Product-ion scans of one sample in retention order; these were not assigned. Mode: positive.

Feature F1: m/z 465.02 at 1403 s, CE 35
# m/z, интенсивность
255.94, 2
388.99, 1
428.06, 1
445.00, 100
445.93, 2
447.01, 39
448.09, 11

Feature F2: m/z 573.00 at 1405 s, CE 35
# m/z, интенсивность
338.99, 3
382.95, 26
441.92, 4
458.96, 100
474.97, 14
483.04, 1
536.89, 4
553.04, 1
554.97, 6
556.21, 1

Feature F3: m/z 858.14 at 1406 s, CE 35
# m/z, интенсивность
648.22, 15
649.09, 16
743.93, 22
783.92, 16
794.89, 15
820.05, 22
821.73, 73
823.37, 13
837.24, 43
838.21, 41
839.32, 47
840.16, 100
841.03, 29
841.67, 13

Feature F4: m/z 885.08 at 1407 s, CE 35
# m/z, интенсивность
445.06, 25
465.17, 48
513.34, 39
674.19, 46
708.03, 22
770.36, 40
847.25, 21
848.39, 44
849.06, 64
864.16, 22
864.92, 59
866.05, 34
867.03, 100
868.19, 60

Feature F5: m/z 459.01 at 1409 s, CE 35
# m/z, интенсивность
231.96, 5
250.01, 21
265.95, 2
280.97, 4
331.09, 7
338.96, 40
348.89, 3
350.01, 3
352.01, 58
364.92, 2
382.96, 100
401.05, 7
441.00, 12
441.96, 30

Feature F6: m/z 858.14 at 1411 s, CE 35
# m/z, интенсивность
647.78, 21
648.94, 22
744.02, 34
783.96, 14
814.35, 15
819.83, 44
821.83, 84
825.85, 19
827.33, 16
837.09, 57
838.00, 97
839.79, 100
840.46, 49
841.35, 41

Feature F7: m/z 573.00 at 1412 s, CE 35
# m/z, интенсивность
339.03, 3
382.95, 26
442.12, 2
458.98, 100
475.10, 11
536.21, 1
537.00, 4
552.99, 1
554.86, 6

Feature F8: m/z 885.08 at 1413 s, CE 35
# m/z, интенсивность
445.05, 27
464.48, 28
465.17, 64
513.32, 27
672.85, 21
674.12, 38
674.95, 22
708.04, 22
770.88, 24
849.06, 92
864.81, 85
866.07, 29
866.93, 100
868.18, 52

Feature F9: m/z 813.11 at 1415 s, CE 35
# m/z, интенсивность
300.12, 2
391.15, 2
393.02, 6
443.16, 5
511.11, 4
513.17, 9
602.15, 100
604.10, 21
722.29, 2
776.81, 2
793.14, 2
794.32, 2
795.13, 5
796.10, 5

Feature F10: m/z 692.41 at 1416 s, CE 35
# m/z, интенсивность
416.30, 4
433.12, 5
482.23, 8
501.21, 5
518.38, 15
529.47, 10
546.37, 29
547.44, 4
564.54, 11
602.16, 5
647.42, 6
658.45, 6
674.30, 12
675.41, 100

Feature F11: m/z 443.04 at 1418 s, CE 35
# m/z, интенсивность
156.01, 5
178.09, 3
200.04, 31
232.04, 9
233.99, 3
265.12, 31
266.06, 100
267.01, 2
323.05, 14
334.04, 2
336.08, 12
384.05, 3
425.13, 8
426.03, 33

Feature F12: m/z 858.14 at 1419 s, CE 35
# m/z, интенсивность
649.12, 17
680.79, 12
743.02, 13
744.01, 35
803.66, 17
819.79, 36
821.14, 27
821.94, 65
827.26, 13
837.10, 60
838.05, 65
839.30, 39
840.12, 100
841.14, 31

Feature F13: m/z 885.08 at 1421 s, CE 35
# m/z, интенсивность
445.04, 25
464.06, 14
465.07, 61
513.37, 33
674.22, 47
708.21, 19
771.11, 16
778.24, 19
811.00, 13
848.76, 100
864.81, 63
866.37, 46
867.15, 56
868.20, 61

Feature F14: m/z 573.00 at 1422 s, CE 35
# m/z, интенсивность
339.01, 2
382.90, 27
442.01, 2
459.06, 100
474.37, 2
475.18, 10
536.97, 3
553.14, 1
554.13, 2
555.10, 4

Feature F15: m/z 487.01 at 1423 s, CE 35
# m/z, интенсивность
276.16, 3
325.08, 5
336.11, 3
377.04, 3
378.07, 8
379.14, 5
395.23, 5
427.17, 3
440.97, 3
449.94, 4
467.06, 100
468.29, 10
469.08, 39
470.04, 27

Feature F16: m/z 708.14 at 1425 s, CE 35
# m/z, интенсивность
288.04, 39
304.10, 10
443.00, 54
497.18, 86
498.13, 9
513.12, 32
531.12, 85
573.16, 17
601.16, 49
649.04, 17
689.39, 10
690.16, 29
691.14, 100
692.27, 16

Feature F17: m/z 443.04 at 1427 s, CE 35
# m/z, интенсивность
155.99, 5
178.04, 3
200.02, 31
231.95, 8
234.00, 3
264.97, 25
266.01, 100
267.02, 1
323.07, 12
333.97, 2
336.07, 10
384.00, 2
425.23, 7
426.11, 30

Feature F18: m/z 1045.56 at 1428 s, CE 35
# m/z, интенсивность
521.35, 7
652.37, 6
741.57, 10
758.50, 19
845.38, 10
947.06, 6
997.57, 7
1001.59, 37
1009.64, 10
1010.61, 11
1015.63, 37
1027.00, 17
1027.67, 100
1028.57, 45

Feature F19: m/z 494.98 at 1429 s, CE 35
# m/z, интенсивность
285.91, 2
376.21, 1
377.02, 2
383.04, 6
389.78, 2
404.07, 1
459.02, 100
465.15, 4
476.07, 4
477.04, 6
478.24, 3
484.69, 1
485.83, 2

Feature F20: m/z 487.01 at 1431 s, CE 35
# m/z, интенсивность
275.96, 3
278.07, 2
309.29, 3
325.10, 5
377.18, 3
378.03, 6
379.12, 5
395.08, 5
440.93, 3
450.08, 3
466.95, 100
468.28, 11
469.08, 40
469.97, 22

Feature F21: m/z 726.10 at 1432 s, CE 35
# m/z, интенсивность
304.11, 20
443.10, 30
444.05, 30
497.25, 18
499.10, 18
513.09, 29
514.13, 43
515.16, 63
612.01, 33
667.25, 22
689.54, 26
707.22, 31
708.13, 100
709.12, 71

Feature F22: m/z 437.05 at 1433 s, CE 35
# m/z, интенсивность
209.98, 59
226.04, 13
321.89, 26
345.95, 70
365.03, 8
373.10, 7
377.49, 7
390.94, 8
392.84, 7
393.72, 11
403.02, 100
418.28, 32
419.06, 71
420.01, 99

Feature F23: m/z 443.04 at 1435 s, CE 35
# m/z, интенсивность
156.07, 5
178.02, 3
200.06, 31
232.05, 8
234.13, 3
265.01, 25
266.02, 100
267.10, 1
323.07, 13
334.02, 2
336.03, 11
383.99, 2
425.09, 6
426.07, 35

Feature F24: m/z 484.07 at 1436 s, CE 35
# m/z, интенсивность
184.13, 11
200.07, 16
232.04, 19
258.08, 14
273.04, 22
307.11, 15
323.04, 50
334.04, 13
375.13, 12
377.07, 37
393.05, 42
425.02, 20
465.99, 32
467.11, 100

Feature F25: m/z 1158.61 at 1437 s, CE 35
# m/z, интенсивность
468.30, 5
555.24, 4
717.49, 42
926.57, 6
943.55, 13
966.48, 3
1040.71, 9
1096.54, 6
1097.61, 4
1114.64, 100
1123.70, 4
1128.77, 4
1140.64, 41
1141.63, 19

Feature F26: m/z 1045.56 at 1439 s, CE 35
# m/z, интенсивность
521.35, 9
741.55, 8
758.47, 23
845.67, 7
925.02, 6
947.13, 6
997.65, 8
1001.61, 30
1009.46, 15
1010.63, 14
1015.62, 37
1027.04, 14
1027.66, 100
1028.60, 40

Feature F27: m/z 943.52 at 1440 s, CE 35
# m/z, интенсивность
468.26, 7
523.00, 7
699.58, 6
717.51, 100
733.36, 7
734.06, 9
751.54, 5
899.80, 16
907.68, 14
908.62, 6
913.59, 5
925.01, 10
925.76, 51
926.66, 22

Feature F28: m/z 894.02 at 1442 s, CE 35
# m/z, интенсивность
296.86, 18
429.96, 15
473.87, 100
611.08, 22
780.06, 8
780.95, 10
831.33, 11
858.99, 17
862.85, 15
873.97, 13
874.83, 16
876.12, 28
876.96, 39
877.71, 22

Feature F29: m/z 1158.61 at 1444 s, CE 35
# m/z, интенсивность
468.39, 5
717.55, 42
926.66, 7
943.59, 15
1040.56, 12
1096.74, 7
1097.76, 5
1110.66, 4
1114.61, 100
1122.90, 4
1123.78, 4
1128.69, 5
1140.65, 46
1141.78, 19

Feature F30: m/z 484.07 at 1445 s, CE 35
# m/z, интенсивность
200.01, 19
231.90, 21
257.99, 16
273.06, 23
276.10, 11
307.09, 17
323.00, 49
334.10, 12
368.11, 12
377.03, 37
393.10, 48
425.07, 21
466.01, 43
467.08, 100

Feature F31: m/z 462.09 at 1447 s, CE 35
# m/z, интенсивность
178.02, 17
352.00, 3
354.07, 6
371.06, 3
384.98, 4
386.05, 7
388.00, 4
426.32, 2
427.07, 11
428.02, 29
430.00, 3
443.16, 5
444.16, 44
445.08, 100

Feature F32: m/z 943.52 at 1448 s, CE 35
# m/z, интенсивность
468.42, 5
523.07, 11
620.41, 6
717.48, 100
733.04, 4
733.94, 14
883.50, 5
899.11, 5
899.74, 18
907.65, 16
908.75, 8
925.12, 18
925.76, 41
926.66, 29

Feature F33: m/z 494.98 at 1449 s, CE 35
# m/z, интенсивность
383.10, 6
390.15, 2
405.84, 2
450.23, 1
458.99, 100
465.07, 3
476.15, 2
477.08, 7
478.12, 3
485.47, 1

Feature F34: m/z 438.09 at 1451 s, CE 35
# m/z, интенсивность
210.05, 32
226.14, 10
346.00, 9
346.97, 6
350.21, 4
365.10, 4
375.64, 5
392.22, 9
393.76, 4
401.96, 6
404.01, 6
419.25, 39
420.13, 100
421.08, 19

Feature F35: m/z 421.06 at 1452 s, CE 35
# m/z, интенсивность
178.15, 2
210.02, 100
385.98, 1
403.00, 7
404.00, 30

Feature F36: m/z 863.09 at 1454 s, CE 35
# m/z, интенсивность
443.13, 30
578.93, 66
651.01, 30
652.76, 34
653.85, 38
747.89, 38
748.88, 86
826.04, 41
827.01, 57
842.10, 39
843.14, 32
844.42, 74
845.04, 100
846.04, 39

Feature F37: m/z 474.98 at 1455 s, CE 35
# m/z, интенсивность
263.96, 4
265.90, 21
295.90, 21
297.01, 3
297.90, 12
365.99, 3
398.78, 2
429.86, 4
430.83, 3
439.01, 4
440.05, 2
456.42, 2
457.22, 28
457.96, 100

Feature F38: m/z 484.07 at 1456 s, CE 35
# m/z, интенсивность
200.13, 20
231.96, 24
234.05, 13
258.15, 14
273.07, 27
307.10, 20
323.03, 58
334.10, 19
375.17, 15
377.14, 48
393.04, 64
425.12, 22
466.24, 56
467.09, 100

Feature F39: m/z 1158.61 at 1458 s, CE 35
# m/z, интенсивность
717.02, 5
717.64, 38
926.61, 6
943.71, 14
1040.61, 10
1096.71, 6
1097.60, 4
1114.73, 100
1123.68, 5
1124.49, 3
1128.62, 4
1139.96, 6
1140.73, 39
1141.70, 21

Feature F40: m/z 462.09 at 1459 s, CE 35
# m/z, интенсивность
178.04, 16
352.04, 3
354.03, 7
371.05, 3
385.08, 5
385.98, 7
388.10, 3
389.10, 3
426.32, 4
427.20, 14
428.11, 28
443.26, 6
444.21, 43
445.07, 100

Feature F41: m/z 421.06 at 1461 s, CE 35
# m/z, интенсивность
123.95, 1
178.09, 2
210.03, 100
403.00, 7
404.00, 28

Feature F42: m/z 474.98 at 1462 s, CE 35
# m/z, интенсивность
187.95, 2
263.84, 5
265.97, 19
295.87, 18
297.09, 3
297.96, 10
338.93, 2
365.99, 3
430.03, 4
430.90, 2
438.92, 4
439.96, 2
456.99, 18
458.00, 100

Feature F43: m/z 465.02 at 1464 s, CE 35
# m/z, интенсивность
255.97, 1
428.08, 1
445.01, 100
446.94, 36
448.02, 9

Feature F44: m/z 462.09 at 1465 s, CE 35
# m/z, интенсивность
178.03, 17
342.04, 3
352.11, 4
354.14, 7
355.19, 2
384.99, 5
385.97, 10
426.00, 4
427.13, 13
428.04, 27
430.02, 3
443.45, 12
444.31, 40
445.12, 100

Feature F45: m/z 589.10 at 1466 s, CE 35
# m/z, интенсивность
288.16, 13
306.08, 19
474.28, 16
475.13, 62
491.15, 21
497.14, 12
550.88, 13
553.00, 47
556.99, 15
568.97, 32
570.31, 49
571.18, 100
572.18, 33
579.84, 11

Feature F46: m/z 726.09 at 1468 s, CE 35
# m/z, интенсивность
304.12, 50
305.38, 26
443.05, 61
444.08, 47
445.19, 52
513.15, 60
514.18, 100
515.10, 69
548.17, 21
549.07, 21
611.93, 34
707.45, 43
708.18, 87
709.10, 100

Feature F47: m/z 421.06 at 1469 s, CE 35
# m/z, интенсивность
178.12, 2
209.97, 100
403.06, 9
404.01, 25

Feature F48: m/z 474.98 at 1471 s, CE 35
# m/z, интенсивность
188.02, 2
263.84, 4
265.99, 20
295.86, 20
296.90, 3
297.90, 12
338.83, 2
366.00, 2
429.86, 5
430.85, 2
438.98, 5
439.97, 2
457.07, 25
458.00, 100

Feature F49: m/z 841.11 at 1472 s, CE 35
# m/z, интенсивность
602.23, 44
629.34, 23
631.90, 34
708.07, 22
726.13, 20
726.90, 25
795.20, 52
802.92, 19
804.98, 52
809.00, 21
819.98, 23
820.95, 59
822.23, 22
823.01, 100

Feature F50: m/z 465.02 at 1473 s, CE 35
# m/z, интенсивность
256.05, 1
428.06, 1
445.06, 100
447.00, 34
448.09, 9

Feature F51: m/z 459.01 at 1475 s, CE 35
# m/z, интенсивность
232.00, 3
249.97, 15
280.94, 2
331.06, 7
338.98, 40
348.98, 2
349.97, 2
352.00, 34
364.94, 3
382.93, 100
401.02, 4
440.45, 3
441.27, 12
442.03, 24

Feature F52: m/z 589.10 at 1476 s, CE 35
# m/z, интенсивность
306.07, 21
461.11, 9
474.15, 11
475.09, 52
491.07, 21
498.90, 8
499.86, 8
551.00, 12
553.10, 36
556.99, 14
569.00, 25
570.30, 25
571.13, 100
572.17, 35

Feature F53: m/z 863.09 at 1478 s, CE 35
# m/z, интенсивность
579.01, 84
652.05, 33
685.95, 38
748.26, 52
748.96, 43
824.74, 36
825.92, 57
826.83, 74
841.93, 44
842.91, 44
843.97, 43
844.71, 100
845.34, 91
846.41, 36

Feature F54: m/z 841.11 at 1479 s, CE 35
# m/z, интенсивность
602.25, 27
630.13, 34
630.98, 21
631.90, 21
726.60, 28
795.15, 100
802.83, 33
804.17, 31
804.97, 58
820.05, 37
821.05, 92
822.30, 50
823.02, 98
824.04, 34

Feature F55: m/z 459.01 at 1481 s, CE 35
# m/z, интенсивность
231.99, 2
249.99, 14
331.07, 7
338.35, 5
338.99, 34
348.96, 3
349.94, 2
352.05, 29
364.81, 2
382.95, 100
401.12, 3
440.46, 2
441.25, 10
442.04, 24

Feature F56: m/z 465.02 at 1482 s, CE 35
# m/z, интенсивность
255.92, 2
428.09, 1
445.03, 100
446.99, 32
447.97, 9

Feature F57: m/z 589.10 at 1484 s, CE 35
# m/z, интенсивность
306.08, 26
474.36, 18
475.02, 58
491.02, 24
497.12, 16
499.17, 15
551.18, 13
553.11, 37
557.01, 20
568.95, 39
570.42, 49
571.15, 100
572.05, 42
579.37, 13

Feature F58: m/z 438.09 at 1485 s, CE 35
# m/z, интенсивность
210.02, 42
226.11, 9
234.11, 10
318.38, 7
345.97, 16
346.95, 6
391.17, 8
393.31, 15
401.90, 6
403.97, 7
406.16, 6
419.28, 54
420.07, 100
421.07, 22

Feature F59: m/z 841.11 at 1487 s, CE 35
# m/z, интенсивность
602.24, 32
630.09, 32
631.05, 27
726.29, 32
727.05, 39
794.63, 31
795.35, 91
804.38, 31
805.02, 50
808.83, 31
820.27, 55
821.10, 85
823.05, 100
824.21, 32

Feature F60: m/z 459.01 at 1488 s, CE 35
# m/z, интенсивность
232.05, 2
250.02, 14
280.93, 2
331.02, 7
338.93, 38
349.00, 2
350.00, 3
352.01, 31
364.88, 3
366.05, 2
382.97, 100
401.07, 3
441.22, 11
442.02, 25

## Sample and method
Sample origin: Homo sapiens
MS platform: Thermo LTQ XL
Fraction: gel slice 13
Material: sweat
Method: gel loaded with 175ug_Peptide
Treatment: exercise on treadmill
Run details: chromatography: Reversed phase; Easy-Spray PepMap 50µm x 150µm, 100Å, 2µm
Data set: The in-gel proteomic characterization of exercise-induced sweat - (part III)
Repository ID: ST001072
